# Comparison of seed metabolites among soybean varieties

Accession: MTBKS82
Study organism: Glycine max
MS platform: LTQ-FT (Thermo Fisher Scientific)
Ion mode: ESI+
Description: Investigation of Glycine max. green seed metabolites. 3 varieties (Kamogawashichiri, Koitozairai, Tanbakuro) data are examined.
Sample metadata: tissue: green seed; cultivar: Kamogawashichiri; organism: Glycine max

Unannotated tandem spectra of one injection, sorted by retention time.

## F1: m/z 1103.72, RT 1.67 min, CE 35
Strong, > 15 % at m/z 485.29 607.33 647.37 665.30 666.30 892.35 1043.49 1044.49 1083.57.
Weak, ≤ 15 % at m/z 486.30.

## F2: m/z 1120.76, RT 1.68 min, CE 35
Strong, > 15 % at m/z 665.34 666.39 892.90 1044.45 1084.66 1101.78 1102.64.
Weak, ≤ 15 % at m/z 893.71 1043.35 1045.41.

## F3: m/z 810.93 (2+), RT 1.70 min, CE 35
Strong, > 15 % at m/z 666.10 680.10 736.64 737.63 788.11 1164.56.
Weak, ≤ 15 % at m/z 681.12 722.69 793.29 1165.63.

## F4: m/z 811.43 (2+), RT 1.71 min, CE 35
Strong, > 15 % at m/z 666.13 680.09 722.62 736.64 737.61 788.10 1164.57.
Weak, ≤ 15 % at m/z 681.12 1165.69 1221.63.

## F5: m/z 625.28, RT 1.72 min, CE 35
Strong, > 15 % at m/z 395.32 413.37 414.27 607.36 608.43.
Weak, ≤ 15 % at m/z 195.22 381.50 411.43 592.64 593.38.

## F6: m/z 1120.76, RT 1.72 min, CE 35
Strong, > 15 % at m/z 570.55 665.74 666.53 1044.49 1084.70 1102.57.
Weak, ≤ 15 % at m/z 648.32 729.78 892.28 1101.58.

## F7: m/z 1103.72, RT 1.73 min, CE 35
Strong, > 15 % at m/z 647.43 665.30 666.29 1043.49 1044.54 1083.69.
Weak, ≤ 15 % at m/z 486.26 607.41 892.47 1084.79.

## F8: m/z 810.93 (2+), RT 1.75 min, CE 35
Strong, > 15 % at m/z 666.11 679.85 680.57 722.58 736.63 787.92 1164.53.
Weak, ≤ 15 % at m/z 737.53 788.57 1165.65.

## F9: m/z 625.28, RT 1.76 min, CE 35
Strong, > 15 % at m/z 395.27 413.26 607.35 608.40.
Weak, ≤ 15 % at m/z 363.45 381.32 411.35 414.34 593.42 594.45.

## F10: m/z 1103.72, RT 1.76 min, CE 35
Strong, > 15 % at m/z 647.36 665.31 666.39 892.63 1043.44 1044.46 1083.68.
Weak, ≤ 15 % at m/z 486.26 607.44 1084.61.

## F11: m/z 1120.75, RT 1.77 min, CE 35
Strong, > 15 % at m/z 665.20 666.38 1044.56 1084.80 1102.49.
Weak, ≤ 15 % at m/z 570.76 648.36 893.41 1043.74 1101.45.

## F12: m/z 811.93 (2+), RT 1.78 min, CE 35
Strong, > 15 % at m/z 680.12 722.63 736.65 737.57 788.14 1164.61.
Weak, ≤ 15 % at m/z 665.95 681.00 727.79 1165.57.

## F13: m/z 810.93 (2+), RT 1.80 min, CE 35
Strong, > 15 % at m/z 680.08 736.65 737.65 1164.59.
Weak, ≤ 15 % at m/z 666.02 722.66 787.86 793.25 1065.59 1165.58.

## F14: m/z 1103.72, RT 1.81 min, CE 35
Strong, > 15 % at m/z 486.37 647.37 665.31 666.45 1043.52 1044.58 1083.67.
Weak, ≤ 15 % at m/z 339.24 607.31 1084.67.

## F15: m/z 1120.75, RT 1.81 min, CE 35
Strong, > 15 % at m/z 665.39 666.26 667.37 894.37 1044.70 1084.80 1101.93 1102.54 1103.40.
Weak, ≤ 15 % at m/z 570.82.

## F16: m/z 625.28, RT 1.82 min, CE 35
Strong, > 15 % at m/z 395.40 413.32 607.32 608.42.
Weak, ≤ 15 % at m/z 381.34 396.29 411.37 414.36 448.30 593.29.

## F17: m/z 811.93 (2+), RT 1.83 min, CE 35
Strong, > 15 % at m/z 680.11 736.65 737.63 1164.58.
Weak, ≤ 15 % at m/z 666.15 681.04 722.63 788.14 1065.56 1165.55.

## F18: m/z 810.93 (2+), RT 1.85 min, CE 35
Strong, > 15 % at m/z 665.91 666.66 679.84 680.55 722.75 736.36 737.07 788.03 1164.68 1165.60.

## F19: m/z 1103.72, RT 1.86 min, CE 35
Strong, > 15 % at m/z 647.32 665.31 666.45 1043.46 1044.59 1083.60.
Weak, ≤ 15 % at m/z 485.26 486.28 892.44 1084.64.

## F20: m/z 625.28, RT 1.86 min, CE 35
Strong, > 15 % at m/z 395.29 413.22 607.37 608.37.
Weak, ≤ 15 % at m/z 195.18 381.40 396.36 411.23 414.27 593.29.

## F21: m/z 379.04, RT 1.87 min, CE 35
Strong, > 15 % at m/z 309.97 312.03.
Weak, ≤ 15 % at m/z 311.04.

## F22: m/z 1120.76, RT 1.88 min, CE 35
Strong, > 15 % at m/z 648.39 665.18 666.19 892.26 893.18 1044.33 1084.58 1102.04 1102.70.
Weak, ≤ 15 % at m/z 1045.26.

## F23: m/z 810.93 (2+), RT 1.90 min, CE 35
Strong, > 15 % at m/z 666.11 679.89 680.57 722.60 736.37 737.11 788.10 1164.63 1165.63 1221.65.

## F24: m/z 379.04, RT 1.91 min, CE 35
Strong, > 15 % at m/z 309.99 312.01.
Weak, ≤ 15 % at m/z 311.06.

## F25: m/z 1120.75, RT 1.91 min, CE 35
Strong, > 15 % at m/z 665.32 666.46 1043.99 1044.66 1102.51.
Weak, ≤ 15 % at m/z 571.16 648.37 892.28 1084.62 1101.35.

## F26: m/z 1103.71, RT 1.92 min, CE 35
Strong, > 15 % at m/z 647.27 665.30 666.39 892.48 1043.49 1044.49 1083.67 1084.70.
Weak, ≤ 15 % at m/z 607.46 667.50.

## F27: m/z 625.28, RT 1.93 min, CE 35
Strong, > 15 % at m/z 395.40 413.27 593.34 607.35 608.41.
Weak, ≤ 15 % at m/z 195.20 381.38 396.33 411.42 414.26.

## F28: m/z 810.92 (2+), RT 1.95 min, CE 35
Strong, > 15 % at m/z 666.11 680.08 736.67 737.59 1164.60.
Weak, ≤ 15 % at m/z 681.18 722.68 788.24 1065.56 1165.59.

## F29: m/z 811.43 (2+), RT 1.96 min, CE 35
Strong, > 15 % at m/z 679.79 680.60 736.65 737.61 1164.65.
Weak, ≤ 15 % at m/z 665.86 722.62 788.14 793.70 1165.67.

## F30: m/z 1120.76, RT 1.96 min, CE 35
Strong, > 15 % at m/z 648.36 665.38 666.37 893.54 1043.86 1044.57 1084.56 1090.95 1101.72 1102.48.

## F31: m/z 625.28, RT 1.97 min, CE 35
Strong, > 15 % at m/z 395.16 413.31 607.37 608.38.
Weak, ≤ 15 % at m/z 381.37 396.39 411.26 414.36 593.39 594.40.

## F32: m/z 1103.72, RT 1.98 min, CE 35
Strong, > 15 % at m/z 647.41 665.32 666.35 892.44 1043.42 1044.58 1083.61.
Weak, ≤ 15 % at m/z 485.32 486.35 1084.52.

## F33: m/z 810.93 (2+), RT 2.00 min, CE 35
Strong, > 15 % at m/z 666.11 680.12 681.01 722.62 736.67 737.59 788.22 1164.59.
Weak, ≤ 15 % at m/z 1065.56 1165.58.

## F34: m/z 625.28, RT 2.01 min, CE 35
Strong, > 15 % at m/z 413.38 607.37 608.47.
Weak, ≤ 15 % at m/z 195.16 381.28 395.38 396.40 411.41 414.34 593.39.

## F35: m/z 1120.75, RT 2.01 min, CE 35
Strong, > 15 % at m/z 665.32 666.34 1044.46 1084.68 1102.62.
Weak, ≤ 15 % at m/z 485.43 667.15 892.34 1093.07 1101.29.

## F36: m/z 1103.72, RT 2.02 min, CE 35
Strong, > 15 % at m/z 647.34 665.31 666.41 892.21 1043.49 1044.48 1083.75.
Weak, ≤ 15 % at m/z 607.39 648.31 1084.74.

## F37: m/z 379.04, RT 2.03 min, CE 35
Strong, > 15 % at m/z 310.05 312.04.
Weak, ≤ 15 % at m/z 311.06.

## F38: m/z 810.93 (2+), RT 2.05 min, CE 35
Strong, > 15 % at m/z 666.00 680.09 681.04 736.37 737.13 788.10 1065.49 1164.60 1165.50 1221.65.

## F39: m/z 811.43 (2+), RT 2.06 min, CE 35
Strong, > 15 % at m/z 679.87 680.57 736.41 737.15 788.15 1164.55 1165.65 1221.57.
Weak, ≤ 15 % at m/z 666.58 1065.56.

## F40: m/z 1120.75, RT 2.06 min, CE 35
Strong, > 15 % at m/z 665.41 666.31 1084.64 1102.63.
Weak, ≤ 15 % at m/z 648.59 893.27 1043.27 1044.47 1092.56 1093.86.

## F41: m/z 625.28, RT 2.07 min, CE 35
Strong, > 15 % at m/z 395.34 413.26 593.37 607.33 608.35.
Weak, ≤ 15 % at m/z 195.04 354.23 381.26 414.31 594.53.

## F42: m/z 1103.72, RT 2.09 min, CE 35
Strong, > 15 % at m/z 647.36 665.37 666.34 1043.48 1044.40.
Weak, ≤ 15 % at m/z 485.42 607.34 892.41 1083.61 1084.63.

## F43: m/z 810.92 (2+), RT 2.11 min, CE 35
Strong, > 15 % at m/z 666.14 680.09 681.06 736.63 737.56 1164.65.
Weak, ≤ 15 % at m/z 722.47 788.72 1065.51 1165.60.

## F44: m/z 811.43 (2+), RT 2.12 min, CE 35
Strong, > 15 % at m/z 679.83 680.57 722.70 736.68 737.57 788.15 1164.63.
Weak, ≤ 15 % at m/z 665.84 1165.57 1221.62.

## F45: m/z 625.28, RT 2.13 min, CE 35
Strong, > 15 % at m/z 413.28 593.41 607.30 608.41.
Weak, ≤ 15 % at m/z 195.17 292.36 381.17 395.26 411.21 414.43.

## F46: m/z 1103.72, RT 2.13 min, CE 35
Strong, > 15 % at m/z 485.50 647.43 665.31 666.31 1043.49 1044.49 1083.66 1084.72.
Weak, ≤ 15 % at m/z 607.33 892.48.

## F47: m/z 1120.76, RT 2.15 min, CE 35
Strong, > 15 % at m/z 570.85 665.29 666.12 893.39 1044.44 1084.65 1102.60.
Weak, ≤ 15 % at m/z 648.37 666.77 765.62.

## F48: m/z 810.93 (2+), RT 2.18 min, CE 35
Strong, > 15 % at m/z 665.94 679.90 680.51 736.43 737.12 788.12 1164.57.
Weak, ≤ 15 % at m/z 1065.55 1165.63 1221.70.

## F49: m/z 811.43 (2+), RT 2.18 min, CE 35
Strong, > 15 % at m/z 666.62 680.09 680.95 723.08 736.37 737.09 788.12 1164.63 1165.62.
Weak, ≤ 15 % at m/z 665.85.

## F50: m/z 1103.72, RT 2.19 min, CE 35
Strong, > 15 % at m/z 647.37 665.33 666.40 1043.35 1044.47 1083.63 1084.58.
Weak, ≤ 15 % at m/z 485.32 486.37 892.38.

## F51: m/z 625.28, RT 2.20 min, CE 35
Strong, > 15 % at m/z 395.30 413.36 593.36 607.35 608.27.
Weak, ≤ 15 % at m/z 381.16 411.34 412.66 414.21 609.22.

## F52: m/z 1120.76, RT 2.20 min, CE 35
Strong, > 15 % at m/z 665.41 666.41 1044.49 1084.38 1101.98 1102.60.
Weak, ≤ 15 % at m/z 570.33 667.19 893.70 1103.72.

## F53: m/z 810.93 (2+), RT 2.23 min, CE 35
Strong, > 15 % at m/z 680.11 736.66 737.59 1164.60.
Weak, ≤ 15 % at m/z 666.12 681.24 722.67 788.59 1165.61 1221.60.

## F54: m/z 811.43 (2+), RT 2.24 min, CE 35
Strong, > 15 % at m/z 680.13 736.67 1164.63.
Weak, ≤ 15 % at m/z 666.07 681.16 722.38 737.69 787.88 788.68 1165.64.

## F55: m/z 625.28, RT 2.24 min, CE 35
Strong, > 15 % at m/z 413.28 593.40 607.36 608.32.
Weak, ≤ 15 % at m/z 195.16 381.23 395.27 411.39 414.33.

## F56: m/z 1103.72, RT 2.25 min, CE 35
Strong, > 15 % at m/z 486.39 647.27 665.37 666.33 892.09 1043.44 1044.57 1083.56 1084.65.
Weak, ≤ 15 % at m/z 485.35.

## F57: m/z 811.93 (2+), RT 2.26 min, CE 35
Strong, > 15 % at m/z 666.13 680.10 681.02 722.74 736.43 737.09 788.16 1164.59 1165.61.
Weak, ≤ 15 % at m/z 1065.52.

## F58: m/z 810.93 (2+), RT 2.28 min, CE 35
Strong, > 15 % at m/z 666.12 679.83 680.59 722.67 736.66 737.75 1164.59.
Weak, ≤ 15 % at m/z 788.26 1065.57 1165.60.

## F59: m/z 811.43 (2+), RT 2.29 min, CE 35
Strong, > 15 % at m/z 666.10 680.08 736.66 737.50 1164.53.
Weak, ≤ 15 % at m/z 681.00 722.61 787.94 788.68 1165.60.

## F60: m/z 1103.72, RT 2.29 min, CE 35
Strong, > 15 % at m/z 647.34 665.38 666.33 1043.46 1044.49 1083.57.
Weak, ≤ 15 % at m/z 486.39 607.39 892.40 1084.70.

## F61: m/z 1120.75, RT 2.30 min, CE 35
Strong, > 15 % at m/z 665.43 666.39 892.73 893.65 1044.47 1084.71 1101.63 1102.63.
Weak, ≤ 15 % at m/z 1024.13 1045.60.

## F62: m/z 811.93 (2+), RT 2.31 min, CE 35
Strong, > 15 % at m/z 680.09 736.69 737.59 1164.58.
Weak, ≤ 15 % at m/z 666.13 681.05 722.60 787.81 788.59 1165.58.

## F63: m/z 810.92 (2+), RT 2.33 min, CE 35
Strong, > 15 % at m/z 666.17 680.11 736.66 737.59 1164.53.
Weak, ≤ 15 % at m/z 681.06 722.63 787.80 1065.61 1165.57.

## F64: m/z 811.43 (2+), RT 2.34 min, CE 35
Strong, > 15 % at m/z 666.15 680.12 722.62 736.61 737.60 788.27 1164.54.
Weak, ≤ 15 % at m/z 681.07 1065.54 1165.54.

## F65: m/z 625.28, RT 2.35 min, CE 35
Strong, > 15 % at m/z 395.33 413.33 414.24 607.32 608.45.
Weak, ≤ 15 % at m/z 195.18 381.26 411.25 593.45 594.42.

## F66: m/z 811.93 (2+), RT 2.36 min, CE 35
Strong, > 15 % at m/z 680.08 736.63 737.65 1164.62.
Weak, ≤ 15 % at m/z 666.66 680.89 722.63 787.87 788.57 1165.59.

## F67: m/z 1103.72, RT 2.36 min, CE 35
Strong, > 15 % at m/z 485.42 647.40 665.30 666.34 1043.50 1044.57 1083.75.
Weak, ≤ 15 % at m/z 667.42 892.44 1084.71.

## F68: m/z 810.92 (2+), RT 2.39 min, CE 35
Strong, > 15 % at m/z 666.14 680.07 722.63 736.66 737.60 1164.56.
Weak, ≤ 15 % at m/z 681.04 788.60 1065.54 1165.56.

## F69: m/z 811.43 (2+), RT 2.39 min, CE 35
Strong, > 15 % at m/z 680.11 736.67 737.61 1164.63.
Weak, ≤ 15 % at m/z 666.12 681.06 722.66 787.97 1065.52 1165.63.

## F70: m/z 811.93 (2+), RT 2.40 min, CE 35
Strong, > 15 % at m/z 680.12 736.66 737.58 788.66 1164.60.
Weak, ≤ 15 % at m/z 666.14 681.02 722.71 793.55 1165.60.

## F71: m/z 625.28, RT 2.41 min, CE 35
Strong, > 15 % at m/z 395.25 413.29 593.34 607.27 608.34.
Weak, ≤ 15 % at m/z 195.20 381.28 411.32 414.33 594.55.

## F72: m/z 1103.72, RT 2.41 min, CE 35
Strong, > 15 % at m/z 485.35 647.46 665.30 666.37 1043.52 1044.55.
Weak, ≤ 15 % at m/z 648.42 892.32 1083.62 1084.67.

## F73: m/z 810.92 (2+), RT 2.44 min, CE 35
Strong, > 15 % at m/z 666.11 679.88 680.58 736.64 737.55 788.20 1164.60.
Weak, ≤ 15 % at m/z 727.78 1165.56 1221.61.

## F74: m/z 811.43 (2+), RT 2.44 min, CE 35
Strong, > 15 % at m/z 666.15 680.10 722.63 736.67 737.61 1164.62.
Weak, ≤ 15 % at m/z 681.15 787.85 1065.64 1165.60.

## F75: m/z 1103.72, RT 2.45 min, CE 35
Strong, > 15 % at m/z 647.32 665.38 666.40 892.30 1043.48 1044.59 1083.62 1084.59.
Weak, ≤ 15 % at m/z 485.30 486.39.

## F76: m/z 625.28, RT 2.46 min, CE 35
Strong, > 15 % at m/z 395.33 413.27 607.33 608.32.
Weak, ≤ 15 % at m/z 195.19 381.35 396.57 411.39 414.23 593.28.

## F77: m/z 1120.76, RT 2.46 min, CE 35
Strong, > 15 % at m/z 665.42 666.39 1044.36 1045.64 1102.56.
Weak, ≤ 15 % at m/z 485.18 647.16 892.57 915.82 1084.99.

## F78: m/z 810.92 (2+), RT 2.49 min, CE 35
Strong, > 15 % at m/z 666.07 679.85 680.59 722.63 736.37 737.10 788.18 1065.62 1164.57 1165.53.

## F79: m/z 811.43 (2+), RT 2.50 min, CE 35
Strong, > 15 % at m/z 666.13 680.11 736.65 737.60 1164.63.
Weak, ≤ 15 % at m/z 681.03 787.88 788.58 1065.51 1165.61.

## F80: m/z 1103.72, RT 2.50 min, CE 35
Strong, > 15 % at m/z 485.45 647.41 665.29 666.35 1043.48 1044.55 1083.65.
Weak, ≤ 15 % at m/z 667.39 892.42 1084.74.

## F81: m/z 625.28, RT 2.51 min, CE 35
Strong, > 15 % at m/z 395.30 413.29 414.30 593.42 607.31 608.41.
Weak, ≤ 15 % at m/z 195.10 381.29 396.40 411.40.

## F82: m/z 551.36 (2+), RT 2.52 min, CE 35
Strong, > 15 % at m/z 324.37 778.36 779.38 988.38.
Weak, ≤ 15 % at m/z 210.50 632.27 720.38 780.48 859.68 989.48.

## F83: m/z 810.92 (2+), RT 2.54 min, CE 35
Strong, > 15 % at m/z 665.89 679.82 680.55 722.67 736.39 737.10 788.11 1164.64 1165.61 1221.58.

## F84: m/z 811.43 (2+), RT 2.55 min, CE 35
Strong, > 15 % at m/z 666.09 680.12 736.61 737.52 788.13 1164.63.
Weak, ≤ 15 % at m/z 681.09 722.59 793.29 1165.62.

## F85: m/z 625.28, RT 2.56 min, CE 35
Strong, > 15 % at m/z 395.38 413.38 607.30 608.30.
Weak, ≤ 15 % at m/z 195.23 381.35 411.29 414.35 593.27 594.33.

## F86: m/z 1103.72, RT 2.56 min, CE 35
Strong, > 15 % at m/z 486.40 647.30 665.38 666.36 1043.49 1044.39 1083.66.
Weak, ≤ 15 % at m/z 891.88 1045.54 1084.63.

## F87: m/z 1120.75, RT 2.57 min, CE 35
Strong, > 15 % at m/z 665.33 666.48 892.75 1044.72 1084.73 1101.92 1102.56.
Weak, ≤ 15 % at m/z 561.99 861.50 1043.74.

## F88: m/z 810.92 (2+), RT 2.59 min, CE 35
Strong, > 15 % at m/z 665.87 666.58 680.12 681.13 722.58 736.40 737.08 787.86 1164.61 1165.63.

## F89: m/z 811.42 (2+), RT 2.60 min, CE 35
Strong, > 15 % at m/z 679.86 680.57 736.62 737.62 788.18 1164.59.
Weak, ≤ 15 % at m/z 666.03 722.58 1165.60 1221.65.

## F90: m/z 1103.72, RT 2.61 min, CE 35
Strong, > 15 % at m/z 665.32 666.34 892.47 1043.50 1083.62.
Weak, ≤ 15 % at m/z 485.34 486.28 647.40 1044.48 1084.68.

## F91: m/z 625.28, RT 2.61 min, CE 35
Strong, > 15 % at m/z 395.29 413.39 607.38 608.40.
Weak, ≤ 15 % at m/z 381.20 396.34 411.45 414.46 593.34 594.52.

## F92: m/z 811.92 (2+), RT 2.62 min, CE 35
Strong, > 15 % at m/z 680.10 681.05 736.59 737.43 788.18 1164.60.
Weak, ≤ 15 % at m/z 666.18 722.58 1165.65 1221.60.

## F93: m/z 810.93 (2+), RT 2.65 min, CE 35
Strong, > 15 % at m/z 665.85 680.10 681.04 722.65 736.36 737.10 788.12 793.15 1164.58 1165.62.

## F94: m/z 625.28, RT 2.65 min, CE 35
Strong, > 15 % at m/z 395.33 413.36 414.39 593.35 607.37 608.46.
Weak, ≤ 15 % at m/z 363.34 381.29 396.21 411.41.

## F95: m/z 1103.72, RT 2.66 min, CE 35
Strong, > 15 % at m/z 486.32 647.37 665.28 666.32 1043.46 1044.52 1083.73.
Weak, ≤ 15 % at m/z 607.35 892.39 1084.59.

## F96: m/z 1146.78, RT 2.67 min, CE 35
Strong, > 15 % at m/z 1101.58.
Weak, ≤ 15 % at m/z 665.28 1043.32 1068.33 1102.72.

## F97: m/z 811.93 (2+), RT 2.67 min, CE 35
Strong, > 15 % at m/z 680.11 736.63 737.60 1164.59.
Weak, ≤ 15 % at m/z 666.19 681.09 723.16 787.90 788.71 1165.67.

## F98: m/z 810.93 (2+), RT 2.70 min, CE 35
Strong, > 15 % at m/z 679.84 680.59 736.63 737.43 788.21 1164.62.
Weak, ≤ 15 % at m/z 665.87 722.48 723.19 1165.64.

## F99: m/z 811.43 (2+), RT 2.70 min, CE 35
Strong, > 15 % at m/z 679.88 680.56 736.65 788.13 1164.65.
Weak, ≤ 15 % at m/z 666.67 722.63 737.44 1065.60 1165.59.

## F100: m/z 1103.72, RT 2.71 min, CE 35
Strong, > 15 % at m/z 647.36 665.36 666.38 892.51 1043.43 1044.56 1083.63.
Weak, ≤ 15 % at m/z 486.33 667.37 1084.70.

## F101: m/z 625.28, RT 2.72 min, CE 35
Strong, > 15 % at m/z 395.22 413.23 607.39 608.34.
Weak, ≤ 15 % at m/z 381.29 396.41 411.34 414.43 593.47 594.48.

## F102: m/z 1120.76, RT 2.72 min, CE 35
Strong, > 15 % at m/z 666.41 893.21 1044.79 1084.56 1101.95 1102.65.
Weak, ≤ 15 % at m/z 570.83 665.41 834.31 860.64.

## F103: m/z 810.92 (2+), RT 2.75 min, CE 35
Strong, > 15 % at m/z 680.13 723.05 736.35 737.11 788.13 1164.52 1221.57.
Weak, ≤ 15 % at m/z 666.53 681.20 1165.59.

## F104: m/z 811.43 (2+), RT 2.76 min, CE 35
Strong, > 15 % at m/z 666.15 680.08 681.18 723.03 736.46 737.12 788.18 793.37 1164.65 1165.64.

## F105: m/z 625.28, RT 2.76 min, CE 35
Strong, > 15 % at m/z 413.25 593.30 607.33 608.32.
Weak, ≤ 15 % at m/z 381.39 395.25 396.27 411.26 414.34 594.12.

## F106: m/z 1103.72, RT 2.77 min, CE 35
Strong, > 15 % at m/z 665.28 666.36 1043.42 1083.85.
Weak, ≤ 15 % at m/z 485.50 607.24 647.47 892.48 1044.50 1084.71.

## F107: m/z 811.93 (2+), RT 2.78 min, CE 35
Strong, > 15 % at m/z 666.12 679.86 680.60 722.61 736.36 736.99 737.62 788.12 1164.59 1165.51.

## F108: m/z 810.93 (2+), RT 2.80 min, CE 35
Strong, > 15 % at m/z 680.13 736.64 737.47 788.21 1164.56.
Weak, ≤ 15 % at m/z 666.15 681.05 722.75 1065.59 1165.53.

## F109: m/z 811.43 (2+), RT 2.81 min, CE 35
Strong, > 15 % at m/z 666.61 680.11 681.05 722.62 736.42 737.12 788.08 1065.47 1164.63 1165.66.

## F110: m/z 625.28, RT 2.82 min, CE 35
Strong, > 15 % at m/z 395.41 413.25 593.25 607.33 608.46.
Weak, ≤ 15 % at m/z 195.19 381.21 396.61 411.29 414.24.

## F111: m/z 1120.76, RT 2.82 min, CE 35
Strong, > 15 % at m/z 665.32 666.38 1044.08 1084.73 1102.57.
Weak, ≤ 15 % at m/z 648.17 893.42 991.28 1088.71 1093.82.

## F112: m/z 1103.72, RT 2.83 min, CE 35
Strong, > 15 % at m/z 647.33 665.34 666.36 892.50 1043.39 1044.54 1083.61.
Weak, ≤ 15 % at m/z 485.37 607.34 667.47.

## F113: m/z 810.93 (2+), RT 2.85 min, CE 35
Strong, > 15 % at m/z 665.85 679.78 680.49 722.63 736.38 737.13 788.16 1164.60 1165.60 1221.65.

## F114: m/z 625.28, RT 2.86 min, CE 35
Strong, > 15 % at m/z 395.30 413.29 607.28 608.42.
Weak, ≤ 15 % at m/z 195.14 381.28 396.27 411.33 414.48 593.35.

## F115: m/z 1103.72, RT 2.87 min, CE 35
Strong, > 15 % at m/z 647.27 665.31 666.39 892.40 1043.46 1044.47 1083.64 1084.76.
Weak, ≤ 15 % at m/z 486.42 648.41.

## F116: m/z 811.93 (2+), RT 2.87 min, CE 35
Strong, > 15 % at m/z 680.14 736.66 737.59 1164.61.
Weak, ≤ 15 % at m/z 666.16 681.09 722.69 787.90 788.59 1165.65.

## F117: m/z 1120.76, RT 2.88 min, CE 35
Strong, > 15 % at m/z 540.18 665.35 666.36 667.39 893.55 1044.57 1084.77 1101.60 1102.59 1103.76.

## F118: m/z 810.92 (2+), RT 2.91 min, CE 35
Strong, > 15 % at m/z 666.14 680.06 736.62 737.60 788.15 1164.55.
Weak, ≤ 15 % at m/z 680.91 722.40 1065.48 1165.62.
